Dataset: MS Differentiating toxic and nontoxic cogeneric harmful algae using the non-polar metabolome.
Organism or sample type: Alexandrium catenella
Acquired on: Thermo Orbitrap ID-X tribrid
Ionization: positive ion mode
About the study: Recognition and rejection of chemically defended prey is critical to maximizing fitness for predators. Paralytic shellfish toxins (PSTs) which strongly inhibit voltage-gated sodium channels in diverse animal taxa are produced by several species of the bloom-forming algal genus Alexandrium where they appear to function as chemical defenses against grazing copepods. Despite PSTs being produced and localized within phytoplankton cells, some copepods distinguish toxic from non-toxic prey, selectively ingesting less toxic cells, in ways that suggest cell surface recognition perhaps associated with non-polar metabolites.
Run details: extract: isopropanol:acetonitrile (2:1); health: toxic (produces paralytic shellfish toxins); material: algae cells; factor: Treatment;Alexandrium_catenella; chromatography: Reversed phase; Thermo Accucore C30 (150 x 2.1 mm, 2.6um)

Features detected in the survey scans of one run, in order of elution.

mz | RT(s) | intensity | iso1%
1016.770 | 428 | 1.3e6 | 65
878.745 | 428 | 1.3e6 | 43
924.823 | 428 | 9.2e5 | 55
982.786 | 428 | 9.0e5 | -
762.661 | 428 | 8.9e5 | 44
920.770 | 428 | 8.6e5 | -
964.854 | 428 | 8.4e5 | 50
832.739 | 428 | 7.9e5 | -
1374.936 | 428 | 7.2e5 | -
1081.826 | 428 | 6.7e5 | -
1341.079 | 428 | 5.1e5 | -
909.716 | 428 | 4.3e5 | -
951.726 | 428 | 3.7e5 | -
1058.817 | 428 | 2.8e6 | 63
950.838 | 428 | 1.4e6 | 69
1018.864 | 428 | 1.3e6 | 80
1032.880 | 428 | 9.0e5 | 86
908.791 | 428 | 8.0e5 | 68
1393.121 | 428 | 6.0e5 | 106
1882.400 | 428 | 5.8e5 | -
1080.823 | 428 | 5.8e5 | -
917.742 | 428 | 5.7e5 | -
1857.395 | 429 | 7.9e5 | 124
1782.370 | 429 | 7.7e5 | -
1781.365 | 429 | 3.9e5 | -
173.448 | 429 | 2.1e6 | -
569.456 | 429 | 1.0e6 | -
1007.847 | 429 | 1.0e6 | -
1710.283 | 429 | 8.2e5 | -
1299.032 | 429 | 8.0e5 | -
1750.421 | 429 | 7.1e5 | -
908.625 | 429 | 3.9e5 | -
914.709 | 430 | 3.3e6 | 45
927.719 | 430 | 1.9e6 | 73
917.741 | 430 | 1.3e6 | -
884.735 | 430 | 1.3e6 | -
942.776 | 430 | 1.3e6 | 53
595.472 | 430 | 1.2e6 | -
928.739 | 430 | 1.2e6 | -
1182.948 | 430 | 1.1e6 | 45
894.248 | 430 | 6.8e5 | -
902.722 | 430 | 6.6e5 | -
1851.141 | 430 | 6.2e5 | -
942.755 | 430 | 3.9e6 | 84
962.781 | 430 | 3.5e6 | 66
1760.306 | 430 | 1.9e6 | 117
173.449 | 430 | 1.4e6 | -
982.750 | 430 | 1.3e6 | 88
1032.859 | 430 | 5.5e5 | -
798.661 | 431 | 2.3e6 | 55
848.677 | 431 | 1.5e6 | 68
907.621 | 431 | 1.0e6 | -
1300.036 | 431 | 9.7e5 | -
1008.765 | 431 | 9.4e5 | -
596.476 | 431 | 9.1e5 | -
903.726 | 431 | 6.9e5 | -
998.838 | 431 | 4.2e5 | -
1068.349 | 431 | 4.0e5 | -
1734.290 | 432 | 2.1e6 | 131
888.764 | 432 | 1.3e6 | 66
929.742 | 432 | 1.2e6 | -
945.610 | 432 | 9.0e5 | -
968.791 | 432 | 7.4e5 | -
1456.106 | 432 | 6.9e5 | -
864.765 | 432 | 4.0e6 | 57
838.750 | 432 | 1.8e6 | 79
1024.854 | 432 | 1.2e6 | 74
1038.870 | 432 | 7.6e5 | -
1833.394 | 432 | 6.8e5 | -
985.747 | 432 | 5.2e5 | -
843.706 | 432 | 4.3e5 | -
980.791 | 433 | 3.6e6 | 67
1034.817 | 433 | 1.7e6 | 85
1885.425 | 433 | 1.1e6 | -
983.810 | 433 | 4.7e5 | -
1042.786 | 433 | 2.5e6 | 76
1229.346 | 433 | 2.3e6 | 120
959.731 | 433 | 2.3e6 | 59
1008.802 | 433 | 2.0e6 | -
392.288 | 433 | 1.4e6 | -
1048.833 | 433 | 1.3e6 | 89
906.776 | 433 | 1.2e6 | -
1883.413 | 433 | 1.0e6 | -
1023.821 | 433 | 7.3e5 | -
943.679 | 433 | 6.6e5 | -
1232.365 | 433 | 5.9e5 | -
338.342 | 433 | 5.2e5 | -
922.771 | 434 | 3.3e6 | 52
912.765 | 434 | 2.3e6 | 63
992.849 | 434 | 2.0e6 | 61
1006.865 | 434 | 1.2e6 | 61
1022.817 | 434 | 6.7e5 | -
856.703 | 434 | 6.6e5 | 77
800.716 | 434 | 3.1e6 | 57
922.786 | 434 | 2.1e6 | 66
824.677 | 434 | 1.7e6 | 73
843.648 | 434 | 9.9e5 | -
744.654 | 434 | 4.9e5 | -
1407.138 | 434 | 4.5e5 | 122
1007.811 | 434 | 3.7e5 | -
939.784 | 435 | 4.0e6 | -
908.770 | 435 | 2.9e6 | 76
1886.431 | 435 | 1.1e6 | 65
1860.413 | 435 | 8.0e5 | 84
1365.090 | 435 | 6.1e5 | 98
919.754 | 435 | 4.3e5 | -
1810.400 | 435 | 4.2e5 | -
721.578 | 435 | 3.7e5 | -
894.754 | 435 | 3.6e5 | -
861.738 | 435 | 3.5e5 | -
1707.350 | 435 | 1.3e6 | 139
966.812 | 435 | 7.1e5 | 71
1009.863 | 435 | 6.6e5 | -
961.651 | 435 | 6.0e5 | 65
882.719 | 435 | 5.3e5 | -
944.682 | 435 | 4.4e5 | -
883.622 | 435 | 4.3e5 | -
1784.386 | 435 | 4.0e5 | -
908.734 | 436 | 2.0e6 | 63
850.693 | 436 | 1.6e6 | 75
1738.322 | 436 | 1.5e6 | 102
787.641 | 436 | 6.2e5 | -
1683.350 | 436 | 4.6e5 | 123
900.708 | 436 | 2.4e6 | 60
1376.952 | 436 | 2.2e6 | 88
876.708 | 436 | 2.0e6 | 78
886.750 | 436 | 1.9e6 | 37
940.787 | 436 | 1.6e6 | 25
867.705 | 436 | 1.5e6 | 57
920.828 | 436 | 1.4e6 | 82
890.781 | 436 | 1.4e6 | 71
1764.337 | 436 | 1.3e6 | 127
868.760 | 436 | 1.1e6 | 44
1326.030 | 436 | 8.7e5 | -
841.690 | 436 | 8.3e5 | 55
909.637 | 436 | 8.0e5 | 71
760.622 | 436 | 7.5e5 | 48
860.734 | 436 | 7.2e5 | -
883.722 | 436 | 5.4e5 | -
978.812 | 436 | 5.3e5 | 68
810.719 | 436 | 3.8e5 | -
906.812 | 437 | 3.1e6 | 52
762.661 | 437 | 2.7e6 | 52
791.616 | 437 | 2.4e6 | 53
946.844 | 437 | 2.0e6 | 63
964.797 | 437 | 1.6e6 | 61
1657.335 | 437 | 9.8e5 | 127
842.745 | 437 | 8.4e5 | -
1325.026 | 437 | 5.3e5 | -
832.740 | 437 | 4.9e5 | -
1024.781 | 437 | 4.7e5 | 98
1421.153 | 437 | 4.2e5 | 115
993.831 | 437 | 3.5e5 | -
980.828 | 438 | 9.2e5 | 83
698.630 | 438 | 8.6e5 | 53
1862.431 | 438 | 7.1e5 | -
956.828 | 438 | 6.3e5 | -
1012.824 | 438 | 6.2e5 | -
982.805 | 438 | 6.1e5 | -
817.632 | 438 | 5.5e5 | 72
1453.987 | 438 | 5.0e5 | -
1074.849 | 438 | 3.5e6 | 81
995.710 | 438 | 3.4e6 | 64
910.750 | 438 | 2.7e6 | -
882.755 | 438 | 2.2e6 | 52
1019.789 | 438 | 1.5e6 | 43
838.729 | 438 | 1.5e6 | 58
824.713 | 438 | 1.4e6 | 53
896.770 | 438 | 1.3e6 | 59
774.661 | 438 | 7.4e5 | 67
996.802 | 438 | 6.9e5 | 57
1032.859 | 438 | 6.2e5 | 77
1407.065 | 438 | 6.0e5 | 101
1911.443 | 438 | 4.3e5 | 103
845.723 | 438 | 4.2e5 | -
1045.726 | 439 | 3.7e6 | 81
1068.802 | 439 | 2.4e6 | 78
834.755 | 439 | 1.5e6 | 47
967.758 | 439 | 8.8e5 | -
848.771 | 439 | 7.5e5 | 57
737.608 | 439 | 5.6e5 | -
994.843 | 439 | 5.1e5 | -
942.724 | 439 | 5.1e5 | -
464.373 | 439 | 4.4e5 | -
1142.367 | 439 | 4.1e5 | -
1124.864 | 439 | 3.2e6 | 75
1006.843 | 439 | 2.3e6 | 84
764.677 | 439 | 1.8e6 | 45
1020.859 | 439 | 1.4e6 | 81
962.781 | 439 | 1.4e6 | 94
1402.968 | 439 | 1.0e6 | 60
754.635 | 439 | 8.4e5 | 42
724.645 | 439 | 7.3e5 | -
952.739 | 439 | 5.4e5 | 68
1303.364 | 440 | 1.5e6 | 120
1379.105 | 440 | 6.2e5 | -
869.663 | 440 | 1.4e6 | 68
926.723 | 440 | 1.2e6 | 87
935.653 | 440 | 9.1e5 | 64
1327.063 | 440 | 8.3e5 | -
